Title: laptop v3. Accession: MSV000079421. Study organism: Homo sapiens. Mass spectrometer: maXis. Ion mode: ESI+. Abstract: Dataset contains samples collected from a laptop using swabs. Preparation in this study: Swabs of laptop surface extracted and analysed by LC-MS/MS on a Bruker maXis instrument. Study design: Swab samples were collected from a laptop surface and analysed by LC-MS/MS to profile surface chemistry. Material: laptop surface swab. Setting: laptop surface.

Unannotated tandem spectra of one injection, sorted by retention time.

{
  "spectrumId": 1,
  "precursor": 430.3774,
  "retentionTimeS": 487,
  "msms": [[105.0676, 42], [107.0854, 42], [109.0999, 41], [133.1021, 42], [145.1029, 58], [159.1211, 59], [161.0936, 44], [161.1343, 75], [163.1491, 46], [175.1103, 71], [253.1947, 46], [299.2342, 54], [411.3625, 61], [430.3801, 100]]
}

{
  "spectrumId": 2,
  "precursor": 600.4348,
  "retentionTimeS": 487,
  "msms": [[173.1516, 43], [185.1333, 20], [214.1517, 30], [231.1939, 15], [317.1714, 20], [318.1707, 17], [345.2040, 100], [346.2090, 20], [347.2144, 17], [371.2370, 20], [429.2865, 17], [487.3371, 20], [598.4392, 29], [600.4361, 33]]
}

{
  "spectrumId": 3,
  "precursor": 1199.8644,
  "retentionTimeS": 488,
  "msms": [[164.9967, 3], [211.0018, 2], [226.9682, 2], [307.9025, 2], [335.1849, 2], [401.9409, 2], [573.3919, 2], [635.4390, 2], [736.5251, 2], [794.4279, 2], [1190.2114, 2], [1196.6741, 2], [1198.1534, 2], [1199.8634, 100]]
}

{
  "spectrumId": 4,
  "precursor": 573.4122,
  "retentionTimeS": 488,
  "msms": [[153.0950, 3], [315.1579, 5], [316.1644, 2], [317.1716, 100], [318.1748, 21], [319.1785, 3], [571.3894, 4], [571.4444, 7], [573.4088, 27]]
}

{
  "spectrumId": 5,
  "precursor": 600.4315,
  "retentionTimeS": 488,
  "msms": [[115.1114, 33], [173.1530, 85], [214.1532, 25], [311.2186, 27], [315.1579, 26], [317.1725, 93], [333.1602, 26], [345.2027, 100], [346.2080, 54], [347.2514, 24], [365.1346, 26], [597.4026, 23], [598.4428, 23], [600.4357, 44]]
}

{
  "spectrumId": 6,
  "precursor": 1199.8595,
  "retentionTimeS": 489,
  "msms": [[165.0923, 2], [226.9467, 2], [294.9422, 2], [319.3035, 2], [400.1375, 1], [419.6578, 2], [448.9100, 2], [573.4188, 3], [606.3193, 1], [791.2639, 1], [914.5559, 2], [1197.7488, 2], [1197.8541, 1], [1199.8577, 100]]
}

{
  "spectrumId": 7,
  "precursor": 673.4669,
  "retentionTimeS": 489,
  "msms": [[265.9632, 9], [317.1758, 28], [318.1791, 12], [375.2506, 10], [415.2076, 10], [417.2236, 78], [417.2834, 15], [418.2216, 13], [419.2366, 29], [420.2379, 13], [670.4827, 11], [671.4409, 17], [671.4817, 23], [673.4625, 100]]
}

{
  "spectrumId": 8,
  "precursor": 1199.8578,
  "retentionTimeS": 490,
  "msms": [[72.0245, 2], [103.8868, 2], [253.2315, 2], [346.2199, 2], [350.2535, 3], [404.2483, 2], [590.4175, 2], [756.4426, 2], [798.5565, 2], [939.8151, 2], [1027.7802, 2], [1072.2776, 2], [1197.8351, 4], [1199.8572, 100]]
}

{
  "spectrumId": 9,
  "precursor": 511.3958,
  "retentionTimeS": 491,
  "msms": [[198.9732, 9], [209.1202, 9], [255.0922, 8], [261.1430, 9], [267.1509, 11], [344.1803, 9], [347.3009, 8], [370.2473, 10], [371.2428, 12], [403.4607, 9], [442.2872, 9], [443.3148, 9], [444.3073, 9], [511.3923, 100]]
}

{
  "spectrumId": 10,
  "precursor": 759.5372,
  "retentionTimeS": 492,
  "msms": [[184.0716, 14], [333.1969, 14], [401.2301, 32], [419.3024, 13], [501.2840, 47], [502.2764, 20], [503.2979, 91], [504.2968, 16], [504.3484, 14], [505.2995, 18], [517.2659, 13], [756.5086, 16], [757.5322, 47], [759.5365, 100]]
}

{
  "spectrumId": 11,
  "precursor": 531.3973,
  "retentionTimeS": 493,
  "msms": [[159.1199, 4], [215.1766, 4], [261.1441, 28], [269.9325, 5], [273.1765, 5], [275.1599, 100], [276.1625, 25], [276.2152, 4], [279.1583, 4], [295.1450, 4], [453.2779, 4], [457.3258, 4], [529.3505, 4], [531.3969, 32]]
}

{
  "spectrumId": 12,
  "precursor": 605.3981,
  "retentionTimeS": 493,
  "msms": [[179.0677, 34], [207.0638, 55], [225.0739, 35], [226.9425, 35], [318.1684, 36], [319.1864, 33], [347.2134, 65], [349.2042, 31], [538.3995, 34], [545.3743, 55], [546.3866, 43], [602.4355, 34], [602.4824, 49], [603.4255, 100]]
}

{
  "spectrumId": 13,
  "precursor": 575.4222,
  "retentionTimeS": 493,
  "msms": [[317.1703, 100], [318.1752, 13], [319.1818, 7], [573.4090, 19], [575.4197, 13]]
}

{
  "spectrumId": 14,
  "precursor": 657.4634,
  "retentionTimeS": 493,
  "msms": [[211.0923, 10], [261.1413, 17], [303.0892, 9], [319.1839, 14], [399.2215, 10], [401.2271, 100], [402.2310, 29], [403.2411, 18], [405.2277, 15], [591.4187, 11], [654.4922, 14], [655.4168, 14], [655.4566, 11], [657.4642, 86]]
}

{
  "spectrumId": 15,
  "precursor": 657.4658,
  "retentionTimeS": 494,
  "msms": [[165.1360, 12], [211.0954, 12], [261.1538, 14], [317.1757, 13], [329.2143, 11], [392.2435, 11], [399.2138, 14], [401.2276, 100], [402.2350, 22], [403.2033, 17], [403.2391, 18], [405.2226, 18], [655.4557, 36], [657.4714, 84]]
}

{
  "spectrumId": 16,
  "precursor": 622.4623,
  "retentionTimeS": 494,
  "msms": [[142.9339, 7], [248.9425, 7], [290.1725, 7], [311.2977, 8], [318.2122, 8], [335.1839, 12], [338.0976, 7], [341.3192, 7], [343.1830, 12], [363.2070, 7], [530.1155, 7], [619.4442, 35], [620.4622, 16], [622.4619, 100]]
}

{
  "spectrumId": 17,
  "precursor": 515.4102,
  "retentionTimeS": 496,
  "msms": [[77.0681, 7], [107.0886, 7], [215.0584, 7], [232.8685, 7], [233.1163, 100], [234.1160, 33], [246.1183, 7], [251.1192, 6], [257.1525, 8], [259.1228, 8], [261.1469, 38], [262.1495, 7], [360.4381, 6], [513.4237, 9]]
}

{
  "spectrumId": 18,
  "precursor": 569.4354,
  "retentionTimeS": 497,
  "msms": [[95.0475, 7], [138.8436, 8], [184.9167, 8], [224.8958, 7], [226.9476, 12], [271.1451, 7], [287.1656, 9], [301.1717, 10], [315.1466, 7], [317.1706, 69], [318.1743, 14], [567.4019, 22], [567.8860, 14], [569.4320, 100]]
}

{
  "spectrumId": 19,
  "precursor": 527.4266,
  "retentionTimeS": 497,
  "msms": [[85.9660, 16], [107.0868, 15], [162.1320, 13], [163.1514, 12], [217.1448, 17], [221.0743, 14], [225.1912, 14], [235.1231, 19], [243.1504, 14], [247.2887, 16], [275.1658, 18], [457.3371, 15], [524.4308, 14], [527.4266, 100]]
}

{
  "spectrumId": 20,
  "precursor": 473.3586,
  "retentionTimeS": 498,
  "msms": [[116.0541, 15], [125.0433, 11], [140.9774, 13], [143.0794, 12], [184.9010, 9], [199.0324, 8], [205.0697, 11], [216.1240, 11], [300.8208, 10], [318.7987, 11], [450.1573, 9], [471.2578, 11], [471.3519, 15], [473.3579, 100]]
}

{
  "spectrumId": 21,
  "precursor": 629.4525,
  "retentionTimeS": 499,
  "msms": [[115.1116, 25], [173.1541, 24], [277.7855, 16], [317.1570, 24], [345.2057, 91], [346.2057, 28], [347.2219, 31], [359.2159, 18], [376.2600, 19], [411.3520, 18], [487.3242, 21], [597.4203, 22], [626.5176, 18], [627.4575, 100]]
}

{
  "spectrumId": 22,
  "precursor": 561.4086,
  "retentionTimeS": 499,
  "msms": [[142.0797, 12], [195.1103, 13], [261.1818, 13], [297.2583, 12], [305.1692, 100], [306.1762, 30], [307.1880, 15], [307.2177, 14], [321.1499, 14], [530.1400, 13], [559.3849, 23], [559.4863, 21], [559.8661, 20], [561.4120, 77]]
}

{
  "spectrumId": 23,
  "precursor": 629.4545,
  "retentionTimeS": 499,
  "msms": [[173.1536, 91], [231.1937, 45], [233.1721, 38], [289.2375, 65], [333.1848, 37], [345.2350, 37], [346.2047, 44], [347.2253, 48], [373.2005, 58], [375.2090, 52], [377.2245, 71], [427.2967, 40], [626.4208, 49], [627.4463, 100]]
}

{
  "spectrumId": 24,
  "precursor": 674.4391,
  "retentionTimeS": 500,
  "msms": [[223.0944, 7], [226.9535, 7], [265.9637, 14], [365.1399, 8], [403.2503, 7], [415.2067, 9], [417.2253, 19], [419.2373, 9], [640.4461, 100], [640.9480, 88], [641.4485, 39], [641.9484, 18], [671.5007, 19], [672.5003, 12]]
}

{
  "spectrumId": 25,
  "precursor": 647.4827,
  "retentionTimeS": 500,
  "msms": [[105.0761, 17], [335.2168, 16], [348.2233, 16], [389.2307, 28], [391.2477, 100], [392.2437, 40], [402.2361, 17], [561.4069, 15], [580.3157, 14], [599.4305, 18], [628.5274, 16], [644.4640, 44], [645.3644, 18], [645.4673, 41]]
}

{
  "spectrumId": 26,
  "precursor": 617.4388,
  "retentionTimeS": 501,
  "msms": [[119.0816, 11], [277.1435, 7], [315.1578, 7], [317.1759, 10], [331.1510, 9], [333.1676, 27], [334.1711, 13], [335.1837, 10], [361.1935, 9], [361.2393, 11], [385.2553, 7], [614.4456, 9], [615.4326, 26], [617.4420, 100]]
}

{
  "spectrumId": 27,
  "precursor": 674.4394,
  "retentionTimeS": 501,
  "msms": [[226.9554, 9], [365.1411, 5], [391.2471, 9], [417.2263, 15], [419.2341, 6], [431.3462, 7], [639.4290, 6], [640.4442, 100], [640.9460, 88], [641.4475, 33], [641.9532, 13], [642.4417, 6], [671.4986, 16], [672.5035, 13]]
}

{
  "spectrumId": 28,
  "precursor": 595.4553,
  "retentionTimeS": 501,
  "msms": [[111.0811, 13], [158.9884, 14], [252.8813, 12], [264.1573, 13], [285.1423, 12], [318.1751, 13], [341.2041, 22], [343.2259, 22], [365.1394, 14], [392.0726, 13], [504.3652, 14], [592.4700, 14], [593.4272, 60], [595.4561, 100]]
}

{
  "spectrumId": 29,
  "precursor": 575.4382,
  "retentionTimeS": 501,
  "msms": [[211.0939, 11], [293.1754, 25], [294.1802, 15], [315.1602, 11], [317.1676, 23], [319.1864, 100], [320.1841, 21], [348.2814, 12], [405.3819, 14], [545.3630, 11], [553.4077, 13], [572.4508, 17], [573.3497, 24], [573.4124, 54]]
}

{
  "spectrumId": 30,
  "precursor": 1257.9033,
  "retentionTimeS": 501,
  "msms": [[125.0548, 8], [226.9551, 9], [286.9820, 8], [362.9388, 7], [366.1584, 7], [387.9844, 7], [401.9442, 12], [473.2427, 8], [663.7831, 7], [675.4948, 7], [766.1456, 8], [960.5670, 8], [1254.9221, 11], [1257.9034, 100]]
}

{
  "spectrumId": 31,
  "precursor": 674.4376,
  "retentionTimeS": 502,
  "msms": [[226.9471, 4], [317.1682, 5], [361.2310, 5], [365.1334, 3], [401.2321, 3], [417.2247, 9], [419.2375, 3], [639.4471, 3], [640.4462, 100], [640.9458, 56], [641.4466, 36], [641.9520, 10], [671.5049, 12], [672.4958, 6]]
}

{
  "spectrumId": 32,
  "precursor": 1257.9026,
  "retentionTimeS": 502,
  "msms": [[226.9481, 12], [266.9697, 9], [362.9307, 9], [437.2050, 7], [561.1288, 7], [566.8855, 7], [601.4769, 7], [648.4611, 7], [738.4767, 6], [748.4749, 8], [787.5153, 7], [998.5595, 7], [1255.9110, 9], [1257.8983, 100]]
}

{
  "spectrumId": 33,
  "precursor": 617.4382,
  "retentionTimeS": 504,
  "msms": [[318.1861, 4], [331.1406, 10], [331.1827, 6], [333.1678, 13], [361.2399, 6], [363.2179, 6], [502.3247, 6], [514.3982, 4], [614.4387, 7], [614.4787, 6], [615.4320, 9], [615.5284, 6], [615.5946, 5], [617.4398, 100]]
}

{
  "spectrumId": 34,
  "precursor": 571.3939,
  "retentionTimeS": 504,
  "msms": [[115.0579, 15], [151.0338, 16], [261.1397, 30], [315.1567, 24], [317.1726, 100], [318.1754, 39], [319.1891, 39], [415.3198, 58], [416.3298, 18], [417.3284, 19], [457.3322, 19], [458.3242, 16], [485.3561, 31], [569.4338, 27]]
}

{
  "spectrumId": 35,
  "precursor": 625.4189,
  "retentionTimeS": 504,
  "msms": [[173.1519, 13], [185.1344, 8], [195.0574, 11], [301.1807, 9], [335.3434, 9], [344.1841, 8], [372.1860, 8], [429.2780, 8], [486.3423, 11], [617.4492, 11], [622.4420, 16], [622.5938, 11], [623.4537, 26], [625.4254, 100]]
}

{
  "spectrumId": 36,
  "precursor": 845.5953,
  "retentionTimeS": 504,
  "msms": [[417.1837, 10], [417.2262, 11], [461.2658, 12], [531.3561, 10], [533.3171, 10], [559.3086, 11], [587.3613, 14], [589.3447, 10], [814.5793, 14], [815.5398, 11], [843.0919, 14], [843.5872, 75], [844.0836, 66], [845.5876, 100]]
}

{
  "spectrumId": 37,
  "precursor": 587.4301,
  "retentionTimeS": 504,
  "msms": [[171.1232, 12], [184.8305, 13], [291.1291, 12], [305.1677, 13], [307.1844, 40], [317.1694, 100], [317.2070, 16], [318.1701, 28], [331.1858, 12], [348.2243, 16], [584.5707, 13], [585.4127, 19], [585.4638, 16], [587.4293, 57]]
}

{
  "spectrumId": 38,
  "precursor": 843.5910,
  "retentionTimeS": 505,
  "msms": [[267.1544, 11], [307.1461, 8], [357.1947, 9], [402.9699, 9], [587.3479, 11], [641.4352, 8], [798.6071, 11], [818.9090, 9], [839.5898, 12], [839.6479, 11], [840.6041, 16], [840.9306, 9], [841.5828, 44], [843.5877, 100]]
}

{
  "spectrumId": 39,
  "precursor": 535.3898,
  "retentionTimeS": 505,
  "msms": [[124.1111, 8], [197.9761, 6], [235.1284, 8], [253.9947, 8], [263.1519, 6], [265.9791, 6], [277.1792, 10], [285.1850, 6], [462.2660, 6], [471.3612, 7], [533.3770, 10], [533.4145, 9], [533.8181, 6], [535.3960, 100]]
}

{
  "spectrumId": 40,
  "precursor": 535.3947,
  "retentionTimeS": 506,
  "msms": [[70.8881, 6], [85.9976, 7], [234.1223, 5], [238.1045, 8], [270.2378, 9], [276.1670, 5], [277.1778, 20], [278.1832, 7], [405.3524, 6], [532.3615, 5], [532.4045, 5], [532.4502, 6], [533.3127, 7], [535.3946, 100]]
}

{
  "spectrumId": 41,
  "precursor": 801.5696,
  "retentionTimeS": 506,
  "msms": [[211.0874, 14], [237.1053, 15], [261.1495, 18], [319.1915, 16], [365.1988, 12], [515.3489, 13], [517.2640, 11], [543.3111, 13], [545.3547, 16], [546.3457, 12], [547.3511, 12], [601.4364, 15], [799.5746, 44], [801.5594, 100]]
}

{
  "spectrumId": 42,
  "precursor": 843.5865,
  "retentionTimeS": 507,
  "msms": [[160.1282, 7], [226.9526, 10], [543.3011, 7], [587.3625, 9], [642.4880, 7], [685.4753, 7], [824.3574, 10], [839.5477, 8], [839.6042, 8], [840.5512, 9], [840.6152, 11], [841.5809, 27], [841.6797, 16], [843.5858, 100]]
}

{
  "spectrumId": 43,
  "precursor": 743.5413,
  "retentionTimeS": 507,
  "msms": [[226.9451, 34], [265.9660, 20], [485.2868, 79], [486.2937, 21], [487.3046, 100], [488.3093, 25], [489.2796, 22], [489.3095, 24], [490.2999, 22], [491.2914, 19], [739.5182, 21], [741.5256, 79], [741.5622, 42], [743.5378, 69]]
}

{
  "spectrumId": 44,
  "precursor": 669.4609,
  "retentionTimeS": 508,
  "msms": [[226.9503, 14], [311.2906, 9], [345.2351, 8], [401.2271, 8], [401.2661, 8], [417.2320, 19], [640.4396, 8], [666.4321, 11], [666.4833, 11], [666.5420, 8], [667.4862, 15], [667.5555, 9], [667.9177, 8], [669.4632, 100]]
}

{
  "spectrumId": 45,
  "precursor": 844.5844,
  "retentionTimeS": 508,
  "msms": [[110.8835, 8], [195.1014, 9], [226.9518, 8], [295.9423, 8], [430.8974, 10], [503.4250, 8], [533.3848, 11], [713.4424, 8], [762.4794, 9], [841.5799, 20], [842.2012, 10], [842.5770, 22], [843.0422, 8], [844.5825, 100]]
}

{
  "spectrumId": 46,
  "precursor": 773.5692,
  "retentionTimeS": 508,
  "msms": [[217.1213, 15], [346.1967, 14], [353.2361, 20], [487.3008, 18], [489.3033, 15], [503.2926, 20], [515.3380, 21], [517.3417, 15], [631.9302, 14], [700.4730, 16], [770.5370, 15], [771.5312, 39], [771.5932, 18], [773.5602, 100]]
}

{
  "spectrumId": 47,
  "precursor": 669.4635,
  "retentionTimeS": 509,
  "msms": [[226.9527, 5], [361.2360, 4], [362.2381, 3], [365.1408, 4], [389.2279, 3], [391.2401, 4], [413.2765, 3], [417.2264, 12], [640.4583, 3], [647.7829, 3], [666.4719, 3], [667.4802, 5], [667.9512, 3], [669.4644, 100]]
}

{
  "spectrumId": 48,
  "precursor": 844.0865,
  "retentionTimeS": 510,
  "msms": [[163.1009, 8], [226.9515, 13], [265.9919, 8], [304.9768, 10], [480.3835, 9], [587.3420, 11], [629.4097, 10], [840.5753, 9], [840.6195, 8], [840.6586, 11], [841.1163, 12], [841.5762, 42], [842.5844, 43], [844.0930, 100]]
}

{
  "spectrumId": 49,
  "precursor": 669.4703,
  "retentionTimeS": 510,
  "msms": [[226.9507, 1], [263.0893, 1], [265.9688, 1], [361.2334, 2], [385.2152, 1], [391.2516, 1], [417.2301, 1], [603.4806, 1], [657.0348, 1], [666.4894, 1], [667.4524, 2], [667.4984, 2], [667.9490, 1], [669.4699, 100]]
}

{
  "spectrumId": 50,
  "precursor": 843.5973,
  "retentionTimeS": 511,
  "msms": [[291.1923, 4], [323.1506, 4], [349.0909, 4], [362.9362, 4], [409.2279, 3], [585.3439, 6], [587.3557, 4], [710.6635, 3], [813.0449, 4], [839.5537, 4], [840.5720, 4], [841.5819, 14], [841.7404, 4], [843.5931, 100]]
}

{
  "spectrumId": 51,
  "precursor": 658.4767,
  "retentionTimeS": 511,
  "msms": [[173.1552, 9], [185.1375, 6], [214.1581, 8], [231.1959, 4], [343.2229, 5], [399.2172, 6], [401.2320, 100], [402.2346, 27], [403.2458, 7], [655.4622, 12], [655.5140, 7], [656.4787, 7], [656.9745, 5], [658.4755, 56]]
}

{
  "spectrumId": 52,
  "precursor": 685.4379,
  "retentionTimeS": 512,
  "msms": [[149.1004, 3], [228.1297, 5], [277.1309, 3], [383.2172, 4], [401.2280, 12], [405.2353, 6], [429.2700, 4], [431.2785, 4], [472.3094, 3], [580.4225, 3], [615.4677, 4], [681.4730, 3], [683.4886, 6], [685.4374, 100]]
}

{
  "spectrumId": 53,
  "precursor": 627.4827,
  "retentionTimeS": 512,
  "msms": [[219.0612, 22], [226.9616, 18], [343.1881, 12], [343.2366, 12], [345.2099, 28], [371.2420, 19], [373.2310, 13], [375.2082, 12], [609.0908, 12], [624.4874, 14], [625.4221, 29], [625.4600, 18], [625.9263, 15], [627.4769, 100]]
}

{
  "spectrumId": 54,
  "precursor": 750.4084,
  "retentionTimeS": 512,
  "msms": [[387.2067, 12], [670.4538, 10], [693.3525, 19], [694.3554, 16], [695.3349, 9], [695.3703, 17], [709.3855, 100], [709.4830, 9], [710.3874, 38], [711.3812, 82], [712.3870, 35], [747.5382, 18], [748.5154, 10], [748.5272, 10]]
}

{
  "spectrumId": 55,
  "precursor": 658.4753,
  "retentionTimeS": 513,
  "msms": [[158.9578, 9], [173.1519, 22], [185.1344, 11], [214.1559, 11], [233.1728, 11], [399.2227, 9], [401.2289, 100], [402.2308, 24], [403.2388, 11], [495.2583, 10], [551.3170, 13], [654.9442, 28], [655.4485, 23], [658.4769, 63]]
}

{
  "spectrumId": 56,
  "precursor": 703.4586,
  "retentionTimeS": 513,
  "msms": [[226.9536, 18], [362.9261, 6], [365.1354, 7], [417.2265, 8], [430.9118, 11], [607.3850, 6], [663.4487, 6], [669.4650, 100], [669.9680, 79], [670.4648, 41], [670.9675, 18], [699.4873, 8], [700.5055, 10], [701.4999, 32]]
}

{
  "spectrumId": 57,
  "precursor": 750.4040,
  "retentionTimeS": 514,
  "msms": [[401.2303, 10], [505.1677, 11], [669.9700, 8], [685.4459, 9], [693.3431, 13], [694.3490, 10], [695.3470, 11], [709.3760, 100], [710.3839, 44], [711.3796, 41], [712.3821, 25], [713.3873, 10], [747.5373, 15], [748.5299, 9]]
}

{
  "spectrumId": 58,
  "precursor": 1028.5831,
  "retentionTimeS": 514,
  "msms": [[158.9639, 4], [226.9539, 4], [243.1005, 6], [362.2366, 3], [365.1351, 100], [365.1898, 4], [366.1382, 29], [367.1426, 7], [367.2326, 3], [368.4262, 3], [685.4387, 16], [686.4282, 8], [1025.6918, 5], [1025.7679, 2]]
}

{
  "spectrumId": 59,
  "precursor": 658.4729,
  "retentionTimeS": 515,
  "msms": [[173.1513, 24], [185.1347, 11], [214.1507, 13], [231.1941, 11], [401.2300, 100], [402.2317, 23], [403.2383, 13], [445.3106, 9], [495.2625, 8], [551.3273, 8], [607.3833, 11], [655.4473, 22], [656.4490, 10], [658.4705, 44]]
}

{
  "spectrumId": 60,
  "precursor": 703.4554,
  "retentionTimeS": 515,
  "msms": [[158.9619, 3], [226.9500, 9], [362.9279, 3], [417.2211, 3], [430.9069, 3], [551.3361, 5], [663.4502, 3], [668.4574, 3], [669.4648, 100], [669.9645, 53], [670.4672, 30], [670.9630, 7], [699.4819, 4], [701.4973, 17]]
}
